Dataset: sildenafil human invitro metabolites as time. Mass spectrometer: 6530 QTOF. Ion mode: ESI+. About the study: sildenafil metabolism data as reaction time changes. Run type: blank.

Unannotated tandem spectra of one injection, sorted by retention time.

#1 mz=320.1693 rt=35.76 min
# ≤ 10 %
155.0768, 149.0305, 236.1401, 183.1156, 107.0733, 184.0795, 147.1075, 121.0744, 142.9073, 275.1050, 143.0829, 215.0248, 289.1489, 241.0405, 128.0565, 135.1117, 165.0560, 159.0722, 150.1005, 201.2095
# 10–30 %
135.0742, 233.0582, 119.0885, 135.0054, 166.0638, 123.0263, 108.0911, 201.1671, 101.0640, 105.0689, 179.0732, 293.1452, 110.0951, 137.0801, 185.1194
# > 70 %
100.0457

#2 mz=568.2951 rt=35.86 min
# ≤ 10 %
124.9987, 283.2570, 312.3067, 101.0528
# 10–30 %
184.0726, 215.1270, 311.2924, 104.1072
# > 70 %
100.0468

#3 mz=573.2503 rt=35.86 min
# ≤ 10 %
271.1130, 344.1404, 502.2329, 253.0989, 325.1205, 485.1956, 345.1464, 101.0587, 197.1254, 185.1359, 105.0703, 413.1754, 121.0994, 109.0993, 133.0973, 123.1177, 254.1111, 457.1888
# 10–30 %
343.1336, 501.2290
# > 70 %
573.2494

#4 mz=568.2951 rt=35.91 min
# ≤ 10 %
311.2966, 131.0818, 227.1966, 312.3057, 283.2581, 147.1103, 166.0611, 105.0675
# 10–30 %
101.0506, 215.1247, 104.1079, 184.0730
# > 70 %
100.0474

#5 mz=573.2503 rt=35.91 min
# ≤ 10 %
271.1122, 344.1376, 502.2296, 325.1174, 503.2262, 187.1148, 485.1933, 169.0965, 289.1210, 253.1038
# 10–30 %
501.2296
# 30–70 %
343.1352
# > 70 %
573.2493

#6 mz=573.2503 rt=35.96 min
# ≤ 10 %
344.1402, 502.2268, 271.1133, 485.1965, 325.1275, 253.1022, 159.1165, 155.0848, 147.1058, 131.0854, 345.1376, 143.0828
# 10–30 %
343.1340, 501.2296
# > 70 %
573.2472

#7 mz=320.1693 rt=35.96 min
# ≤ 10 %
137.0818, 203.9375, 125.0581, 174.0193, 124.9389, 271.7517, 197.7933, 195.0799, 233.0901, 105.0758, 194.1012, 206.1110, 121.0992, 181.1321, 115.0476, 178.1064, 198.1323, 129.8392, 122.0199
# 10–30 %
135.1283, 166.1521, 132.0882, 199.0234, 178.0695, 107.0793, 171.1197, 245.0949, 101.0504, 108.0425, 104.1015, 117.0365, 181.0977, 168.0363, 293.1106, 152.0566
# > 70 %
100.0468

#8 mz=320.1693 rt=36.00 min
# ≤ 10 %
201.0826, 213.7654, 211.1042, 188.0272, 105.0652, 142.0447, 171.0963, 123.1112, 179.0866, 155.0769, 130.0843, 192.9877, 131.0833, 109.0207, 184.1729, 141.0698, 235.0771, 253.0819, 172.0879, 100.9861, 125.0601, 141.8925, 174.0748, 132.9348
# 10–30 %
157.0968, 162.9863, 209.1245, 101.0475, 139.1193, 202.0192, 108.0880, 135.0435, 136.1164, 220.1225
# 30–70 %
133.0764
# > 70 %
100.0481

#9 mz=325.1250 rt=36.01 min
# 10–30 %
225.1120, 193.0154, 156.0878, 293.1394, 316.2664, 169.1000, 209.0302, 151.0030, 157.0884, 173.0309, 222.0733, 209.0977, 221.1348, 185.1447, 164.0299, 228.1008, 148.0050, 233.1426, 107.1120, 107.8864
# 30–70 %
192.9737, 111.0916, 141.0609, 107.0792, 149.0878, 121.0917, 131.0823, 248.0946, 269.1125, 129.0638, 166.9795, 117.0611, 281.0840, 165.0652
# > 70 %
125.0394, 167.0175

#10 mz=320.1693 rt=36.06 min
# ≤ 10 %
162.1278, 164.1152, 217.0914, 163.1447, 101.0757, 306.7668, 109.0253, 183.0551, 118.0756, 117.0746, 100.0887, 161.0109, 125.0660, 219.9461, 157.0191, 267.9251
# 10–30 %
193.1004, 142.0739, 265.0885, 101.0447, 133.0965, 187.0843, 152.0724, 133.0094, 247.1036, 171.0721, 235.1411, 105.0695, 229.0947, 108.0832, 160.9874, 146.0545, 225.0841
# 30–70 %
121.0651, 224.1145
# > 70 %
100.0453

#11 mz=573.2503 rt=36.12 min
# ≤ 10 %
344.1371, 502.2306, 271.1140, 253.1043, 325.1307, 109.0669, 239.1758, 485.1954, 107.0840
# 10–30 %
501.2294
# 30–70 %
343.1337
# > 70 %
573.2495

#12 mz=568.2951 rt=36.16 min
# ≤ 10 %
143.0683, 119.0841, 311.2921, 325.1243, 129.0726, 105.0689, 215.1170, 137.1289, 127.0384, 109.1001
# 10–30 %
184.0720, 101.0495
# > 70 %
100.0470
